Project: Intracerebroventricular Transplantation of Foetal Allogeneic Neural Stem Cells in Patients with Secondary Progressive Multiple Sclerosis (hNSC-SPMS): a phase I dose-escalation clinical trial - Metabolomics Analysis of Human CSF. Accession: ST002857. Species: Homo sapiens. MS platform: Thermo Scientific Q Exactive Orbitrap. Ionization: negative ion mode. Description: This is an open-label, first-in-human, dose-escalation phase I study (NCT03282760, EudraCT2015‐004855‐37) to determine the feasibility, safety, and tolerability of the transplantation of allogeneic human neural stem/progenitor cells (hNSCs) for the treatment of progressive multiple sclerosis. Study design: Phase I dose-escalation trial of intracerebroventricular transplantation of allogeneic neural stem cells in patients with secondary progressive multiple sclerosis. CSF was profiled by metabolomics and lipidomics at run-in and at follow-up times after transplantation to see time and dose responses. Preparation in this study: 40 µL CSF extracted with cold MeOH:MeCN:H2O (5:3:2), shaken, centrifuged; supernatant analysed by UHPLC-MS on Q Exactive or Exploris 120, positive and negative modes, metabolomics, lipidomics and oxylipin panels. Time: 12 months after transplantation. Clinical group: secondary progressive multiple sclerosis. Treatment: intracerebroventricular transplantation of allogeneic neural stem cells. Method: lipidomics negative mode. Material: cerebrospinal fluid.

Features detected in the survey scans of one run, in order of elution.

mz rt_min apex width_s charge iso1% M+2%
201.9035 1.32 1.7e4 13 - - -
384.9499 1.32 1.7e4 3 - - -
133.0759 1.32 1.1e4 6 - - -
159.1015 1.32 1.1e4 5 - - -
159.9381 1.32 9.4e3 2 - - -
131.0350 1.32 7.9e3 5 - - -
150.0662 1.32 1.2e5 5 - - -
140.0705 1.32 9.2e4 9 - - -
161.0445 1.32 5.9e4 2 - - -
185.0924 1.32 2.5e4 16 - - -
200.1731 1.32 2.0e4 7 - - -
198.1238 1.32 1.7e4 8 - - -
170.0926 1.32 1.6e4 15 - - -
143.0813 1.32 1.3e4 11 - - -
462.1383 1.32 1.2e4 2 - - -
178.0866 1.32 1.2e4 9 - - -
158.1256 1.32 1.2e4 4 - - -
185.1285 1.32 1.1e4 3 - - -
157.0346 1.33 5.0e4 16 - - -
235.1200 1.33 2.7e4 11 - - -
157.0609 1.33 1.7e4 12 - - -
377.9853 1.33 1.2e4 4 - - -
158.0712 1.33 1.2e4 5 - - -
149.0597 1.33 1.2e4 2 - - -
447.1342 1.34 6.8e4 5 - - -
146.9648 1.34 6.4e4 4 - - -
219.1133 1.34 2.8e4 6 - - -
301.1670 1.34 2.1e4 6 - - -
308.1618 1.34 1.9e4 6 - - -
281.1873 1.34 1.8e4 7 - - -
158.9744 1.34 1.1e5 19 - - -
238.6726 1.34 8.3e4 2 - - -
137.0708 1.34 7.9e4 2 - - -
161.0446 1.34 6.7e4 47 - - -
225.3773 1.34 3.7e4 4 - - -
374.0452 1.34 3.1e4 3 - - -
210.1127 1.34 2.1e4 17 - - -
195.0772 1.34 1.6e4 4 - - -
218.9987 1.34 1.5e4 11 - - -
130.0860 1.34 1.2e4 5 - - -
153.1021 1.35 7.8e4 3 - - -
375.0244 1.35 2.5e4 16 - - -
261.1355 1.35 2.5e4 3 - - -
192.9805 1.35 2.2e4 4 - - -
223.1326 1.35 2.1e4 4 - - -
242.2209 1.35 1.9e4 2 - - -
156.0656 1.35 1.9e4 16 - - -
507.1211 1.36 3.1e4 33 - - -
399.0399 1.36 2.4e4 4 - - -
165.1023 1.36 2.3e4 6 - - -
222.3179 1.36 2.1e4 7 - - -
191.1182 1.36 1.5e4 18 - - -
188.0042 1.36 1.1e4 5 - - -
156.0557 1.36 9.3e3 6 - - -
137.0708 1.36 9.1e4 3 - - -
226.9868 1.36 8.2e4 6 - - -
353.0133 1.36 2.2e4 3 - - -
144.0655 1.36 1.9e4 61 - - -
202.9028 1.36 1.5e4 6 - - -
129.0909 1.36 1.3e4 6 - - -
176.9799 1.36 1.1e4 3 - - -
154.0609 1.36 8.9e3 4 - - -
236.9919 1.37 1.0e5 84 - - -
377.0580 1.37 5.9e4 3 - - -
255.0548 1.37 3.4e4 9 - - -
301.0054 1.37 2.4e4 6 - - -
171.0191 1.37 2.1e4 5 - - -
159.9746 1.37 2.0e4 11 - - -
179.1012 1.37 1.3e4 4 - - -
142.0497 1.37 1.1e4 7 - - -
189.9784 1.37 1.1e4 4 - - -
150.0662 1.38 7.6e4 2 - - -
237.0434 1.38 2.3e4 3 - - -
150.0550 1.38 1.9e4 59 - - -
595.1214 1.38 1.7e4 17 - - -
154.9461 1.38 1.4e4 6 - - -
134.0459 1.38 1.0e4 7 - - -
284.1618 1.39 2.9e4 17 - - -
216.1230 1.39 1.6e4 2 - - -
187.0975 1.39 9.2e3 3 - - -
333.0496 1.40 1.9e4 5 - - -
138.0661 1.40 1.7e4 8 - - -
301.1443 1.40 1.6e4 14 - - -
255.1962 1.40 3.1e4 28 - - -
224.6718 1.40 2.8e4 2 - - -
275.1514 1.40 1.7e4 3 - - -
281.2493 1.40 1.7e4 2 - - -
319.0414 1.40 1.6e4 2 - - -
252.1347 1.40 1.5e4 3 - - -
213.1244 1.40 1.4e4 2 - - -
156.1020 1.40 1.3e4 8 - - -
179.0701 1.40 1.1e4 6 - - -
299.0511 1.41 3.3e4 3 - - -
226.1437 1.41 2.6e4 8 - - -
279.1719 1.41 2.2e4 3 - - -
188.0094 1.41 1.8e4 5 - - -
194.1176 1.41 1.7e4 2 - - -
233.1292 1.41 1.7e4 3 - - -
128.0340 1.41 1.4e4 9 - - -
174.9536 1.41 1.3e4 5 - - -
351.0345 1.41 2.6e4 2 - - -
270.1465 1.41 2.1e4 5 - - -
447.0646 1.42 2.9e4 2 - - -
189.0064 1.42 1.4e4 3 - - -
158.9744 1.43 1.2e5 4 - - -
150.0662 1.43 7.5e4 7 - - -
459.2027 1.43 3.3e4 5 - - -
343.0372 1.44 8.2e4 70 - - -
381.0713 1.44 8.2e4 5 1 40 -
139.0865 1.44 3.9e4 36 - - -
253.2167 1.44 3.4e4 6 - - -
400.9450 1.44 2.1e4 8 - - -
225.1241 1.44 4.3e4 39 - - -
315.0749 1.45 1.2e5 7 - - -
218.0061 1.45 1.1e5 111 - - -
206.9961 1.45 7.7e4 6 - - -
301.0848 1.45 6.3e4 8 - - -
243.0355 1.45 4.8e4 8 - - -
395.2439 1.45 4.7e4 3 - - -
389.2914 1.45 2.9e4 4 - - -
152.9671 1.45 2.5e4 5 - - -
283.0856 1.46 1.2e5 6 - - -
335.5702 1.46 1.1e5 7 - - -
151.0052 1.46 7.1e4 6 - - -
355.9986 1.46 5.3e4 5 - - -
430.6852 1.46 2.8e4 7 - - -
422.8494 1.46 2.3e4 8 - - -
144.1019 1.46 1.6e4 90 - - -
221.0486 1.47 7.8e4 7 - - -
242.0384 1.47 6.3e4 7 - - -
373.0630 1.47 6.0e4 3 - - -
225.7568 1.47 3.3e4 9 - - -
355.0004 1.47 3.0e4 8 - - -
211.1331 1.47 2.7e4 8 - - -
140.0818 1.47 1.9e4 10 - - -
222.3179 1.48 4.4e4 3 - - -
197.0928 1.48 3.8e4 22 - - -
223.6769 1.48 7.2e4 8 - - -
250.1559 1.48 3.3e4 13 - - -
192.9806 1.48 2.9e4 8 - - -
173.1176 1.48 1.5e4 5 - - -
187.0091 1.49 9.9e4 87 - - -
137.0708 1.49 8.3e4 6 - - -
157.1224 1.49 7.6e4 9 - - -
164.0820 1.49 6.6e4 48 - - -
236.1401 1.49 5.9e4 19 - - -
224.6714 1.49 4.6e4 4 - - -
157.0859 1.49 3.9e4 24 - - -
154.0498 1.49 2.5e4 7 - - -
180.0770 1.49 1.6e4 28 - - -
238.6775 1.49 8.9e4 7 - - -
181.0975 1.49 7.8e4 111 - - -
300.0445 1.49 3.2e4 4 - - -
196.0972 1.49 2.5e4 3 - - -
182.0928 1.49 2.2e4 7 - - -
216.1136 1.49 2.1e4 5 - - -
171.0666 1.49 1.9e4 5 - - -
135.0441 1.49 1.3e4 17 - - -
194.0816 1.50 1.5e4 26 - - -
215.0093 1.51 2.7e4 43 - - -
174.1127 1.51 2.2e4 43 - - -
189.0066 1.51 1.6e4 28 - - -
178.0866 1.51 1.4e4 5 - - -
128.0339 1.51 1.2e4 3 - - -
166.0612 1.51 1.1e4 9 - - -
127.0000 1.51 1.1e4 6 - - -
198.1129 1.52 3.6e4 64 - - -
175.0869 1.52 2.2e4 30 - - -
139.0501 1.52 1.8e4 6 - - -
160.9345 1.52 1.6e4 10 - - -
360.0168 1.52 1.3e4 23 - - -
141.0522 1.52 1.0e4 5 - - -
157.0347 1.52 4.5e4 44 - - -
180.1021 1.52 3.3e4 103 - - -
299.0070 1.52 3.2e4 23 - - -
201.0613 1.52 3.1e4 43 - - -
262.1559 1.52 3.1e4 42 - - -
191.0820 1.52 2.9e4 41 - - -
157.0609 1.52 2.1e4 3 - - -
191.0931 1.52 2.1e4 15 - - -
137.0709 1.53 8.7e4 29 1 11 -
188.1287 1.53 3.2e4 13 - - -
260.1408 1.53 2.3e4 5 - - -
177.0661 1.53 1.9e4 7 - - -
180.1132 1.53 1.9e4 4 - - -
235.1446 1.53 1.8e4 4 - - -
199.1083 1.53 1.7e4 12 - - -
182.1176 1.53 1.4e4 2 - - -
174.0011 1.53 1.4e4 30 - - -
129.0545 1.53 1.2e4 2 - - -
170.0927 1.53 1.2e4 5 - - -
146.0812 1.53 1.1e4 2 - - -
150.0662 1.54 8.0e4 29 - - -
171.1382 1.54 6.2e4 56 - - -
376.9877 1.54 2.0e4 4 - - -
264.1354 1.54 1.5e4 26 - - -
189.0774 1.54 1.3e4 8 - - -
429.3008 1.55 1.9e4 3 - - -
238.9898 1.55 1.9e4 26 - - -
179.0558 1.55 1.5e4 5 - - -
287.1518 1.55 1.4e4 5 - - -
305.0231 1.55 1.2e4 4 - - -
171.0767 1.55 1.1e4 11 - - -
344.0389 1.55 2.8e4 63 - - -
285.0267 1.55 1.4e4 7 - - -
151.0601 1.55 1.2e4 13 - - -
134.0460 1.55 9.4e3 6 - - -
374.9921 1.56 1.2e4 3 - - -
498.0934 1.56 1.8e4 26 - - -
228.9658 1.56 1.4e4 6 - - -
595.1006 1.56 1.1e4 13 - - -
447.0344 1.56 6.4e3 3 - - -
275.1514 1.57 1.6e4 5 - - -
193.1087 1.57 1.3e4 11 - - -
289.1669 1.57 1.3e4 5 - - -
271.9410 1.57 1.0e4 7 - - -
379.0035 1.57 8.0e3 3 - - -
186.1574 1.57 7.1e3 3 - - -
302.0057 1.58 1.5e4 7 - - -
192.0771 1.58 1.5e4 30 - - -
197.1175 1.58 1.1e4 7 - - -
500.0907 1.58 9.9e3 4 - - -
139.0752 1.58 9.3e3 7 - - -
361.0127 1.59 9.1e3 5 - - -
251.1510 1.59 8.3e3 3 - - -
226.0066 1.59 5.0e4 13 - - -
211.1333 1.59 2.1e4 17 - - -
249.1240 1.59 9.8e3 7 - - -
222.9369 1.60 1.3e4 4 - - -
320.1979 1.60 9.3e3 2 - - -
145.0759 1.61 1.3e4 12 - - -
284.9911 1.61 1.2e4 5 - - -
277.1563 1.61 1.1e4 5 - - -
303.0029 1.61 9.8e3 6 - - -
231.0900 1.61 9.5e3 5 - - -
187.0970 1.61 9.3e3 4 - - -
256.1299 1.61 8.0e3 4 - - -
155.0703 1.61 8.0e3 6 - - -
215.1286 1.61 7.6e3 4 - - -
263.1517 1.62 1.3e4 20 - - -
239.1642 1.62 9.0e3 9 - - -
226.1558 1.62 8.0e3 5 - - -
128.0340 1.62 7.6e3 2 - - -
198.1240 1.62 1.4e4 11 - - -
243.1250 1.62 1.3e4 6 - - -
278.1880 1.62 1.2e4 8 - - -
214.1890 1.62 1.1e4 7 - - -
237.1609 1.62 1.0e4 4 - - -
247.1446 1.62 1.0e4 3 - - -
204.1234 1.62 9.1e3 3 - - -
185.1286 1.62 8.4e3 4 - - -
322.1776 1.63 1.3e4 18 - - -
194.9811 1.63 1.1e4 6 - - -
307.1917 1.64 5.8e4 4 - - -
208.9500 1.64 1.1e4 7 - - -
173.0922 1.64 9.0e3 4 - - -
202.1444 1.64 8.2e3 7 - - -
229.1194 1.64 8.1e3 3 - - -
176.9801 1.64 1.4e4 17 - - -
244.1555 1.64 1.2e4 11 - - -
274.1567 1.64 1.2e4 7 - - -
376.0247 1.64 1.1e4 6 - - -
159.0554 1.64 9.9e3 3 - - -
223.1203 1.65 1.8e4 9 - - -
301.1672 1.65 8.9e3 2 - - -
205.0976 1.66 2.4e4 43 - - -
246.1249 1.66 2.0e4 25 - - -
178.0866 1.66 1.3e4 15 - - -
278.1511 1.66 1.2e4 6 - - -
198.0765 1.66 9.8e3 8 - - -
276.1716 1.66 9.2e3 7 - - -
318.9947 1.66 8.9e3 2 - - -
242.1395 1.67 1.5e4 28 - - -
341.2080 1.67 1.3e4 13 - - -
189.9788 1.67 1.2e4 13 - - -
261.0988 1.67 1.1e4 6 - - -
276.1357 1.67 1.1e4 2 - - -
211.0458 1.67 9.7e3 4 - - -
264.1821 1.67 8.6e3 3 - - -
395.0688 1.68 9.5e4 3 1 40 29
135.0471 1.68 7.7e4 4 - - -
173.0243 1.68 6.0e4 4 - - -
309.1746 1.68 4.7e4 6 - - -
477.0722 1.68 1.8e4 4 - - -
429.0194 1.68 1.6e4 2 - - -
158.8575 1.68 1.4e4 6 - - -
249.1354 1.68 1.3e4 24 - - -
156.0656 1.68 1.3e4 28 - - -
387.0975 1.68 1.2e4 2 - - -
524.1358 1.68 1.2e4 8 - - -
167.1180 1.68 1.0e4 19 - - -
253.1197 1.68 9.1e3 4 - - -
389.3092 1.68 8.0e3 3 - - -
316.0570 1.68 7.8e4 7 - - -
301.0407 1.68 6.2e4 6 - - -
159.9444 1.68 6.2e4 5 - - -
349.0556 1.68 4.9e4 3 1 18 46
179.9037 1.68 4.7e4 5 - - -
333.0491 1.68 4.4e4 4 - - -
430.0174 1.68 2.3e4 4 - - -
367.2129 1.68 2.3e4 5 - - -
332.0520 1.69 6.6e4 4 - - -
313.6547 1.69 3.4e4 4 - - -
297.5812 1.69 3.1e4 4 - - -
137.0263 1.69 2.8e4 5 - - -
281.0154 1.69 1.4e4 2 - - -
218.1295 1.69 1.4e4 6 - - -
237.9925 1.69 1.4e4 25 - - -
264.9832 1.69 1.3e4 2 - - -
376.0423 1.69 1.3e4 3 - - -
431.0172 1.69 1.1e4 2 - - -
189.1239 1.69 9.9e3 5 - - -
210.0294 1.69 8.5e3 4 - - -
222.6794 1.70 4.8e4 8 - - -
312.4984 1.70 3.3e4 4 - - -
296.5113 1.70 3.0e4 4 - - -
746.1388 1.70 1.3e4 3 - - -
129.0544 1.70 1.3e4 12 - - -
169.0860 1.70 1.3e4 11 - - -
134.0347 1.70 1.0e4 6 - - -
217.0389 1.70 8.2e4 93 - - -
313.6577 1.70 2.4e4 4 - - -
499.0904 1.70 2.3e4 28 - - -
241.0025 1.70 1.6e4 7 - - -
433.0118 1.70 1.2e4 2 - - -
367.0290 1.70 1.2e4 4 - - -
127.0500 1.70 1.2e4 19 - - -
143.9902 1.70 1.1e4 2 - - -
425.0403 1.70 1.0e4 2 - - -
218.0932 1.70 9.9e3 5 - - -
282.1826 1.70 9.4e3 10 - - -
229.1439 1.70 8.5e3 4 - - -
237.1608 1.70 8.3e3 6 - - -
233.1546 1.71 5.9e4 6 - - -
135.0551 1.71 1.8e4 43 - - -
329.0215 1.71 1.4e4 26 - - -
285.0267 1.71 1.2e4 10 - - -
178.0613 1.71 1.1e4 5 - - -
254.1508 1.71 1.0e4 10 - - -
208.9499 1.71 9.6e3 7 - - -
526.2526 1.72 2.2e4 8 - - -
237.0436 1.72 2.1e4 7 - - -
335.9753 1.72 1.6e4 13 - - -
211.1700 1.72 1.2e4 3 - - -
236.1042 1.72 1.1e4 4 - - -
217.0980 1.72 1.1e4 4 - - -
277.1563 1.72 9.9e3 13 - - -
199.0973 1.72 9.3e3 5 - - -
149.0709 1.72 6.1e4 61 - - -
353.2004 1.72 3.0e4 3 - - -
227.0288 1.72 1.7e4 16 - - -
270.2521 1.72 9.1e3 4 - - -
223.3753 1.73 5.1e4 4 - - -
189.1026 1.73 1.5e4 26 - - -
243.1249 1.73 1.2e4 8 - - -
238.1446 1.73 1.2e4 11 - - -
201.3221 1.73 1.1e4 3 - - -
159.0665 1.73 7.2e3 5 - - -
459.2029 1.74 5.0e4 5 1 34 -
449.1738 1.74 1.7e4 4 - - -
312.5050 1.74 1.7e4 4 - - -
229.1093 1.74 1.5e4 16 - - -
247.1701 1.74 1.3e4 2 - - -
286.2029 1.74 1.1e4 2 - - -
417.3226 1.74 1.0e4 12 - - -
305.0228 1.74 1.0e4 2 - - -
179.1180 1.74 1.0e4 21 - - -
329.0736 1.74 1.7e4 4 - - -
189.0774 1.74 1.0e4 4 - - -
164.8945 1.74 9.4e3 7 - - -
262.2028 1.74 8.7e3 3 - - -
184.1083 1.74 8.6e3 2 - - -
401.3022 1.75 1.5e4 14 - - -
397.2265 1.75 1.3e4 3 - - -
238.8918 1.75 1.3e4 25 - - -
231.0900 1.75 1.2e4 7 - - -
441.0177 1.75 1.1e4 10 - - -
395.2440 1.76 6.2e4 4 1 27 -
267.1354 1.76 1.4e4 26 - - -
198.0765 1.76 1.1e4 4 - - -
306.1822 1.76 1.2e4 12 - - -
441.2528 1.76 9.7e3 4 - - -
525.2495 1.77 6.2e4 14 - - -
212.1035 1.77 2.5e4 29 - - -
344.9989 1.77 2.0e4 21 - - -
281.1510 1.77 1.5e4 26 - - -
296.5124 1.77 1.2e4 3 - - -
211.0273 1.77 1.1e4 4 - - -
195.0144 1.77 6.8e3 3 - - -
239.4444 1.78 6.4e4 3 - - -
209.0667 1.78 5.7e4 8 - - -
388.1558 1.78 4.8e4 3 1 24 -
238.6726 1.78 4.1e4 2 - - -
286.0646 1.78 3.5e4 6 - - -
299.6198 1.78 2.6e4 5 - - -
313.6564 1.78 1.7e4 5 - - -
213.1240 1.78 1.7e4 25 - - -
298.5393 1.78 1.5e4 3 - - -
315.0217 1.78 1.4e4 6 - - -
198.1241 1.78 1.4e4 14 - - -
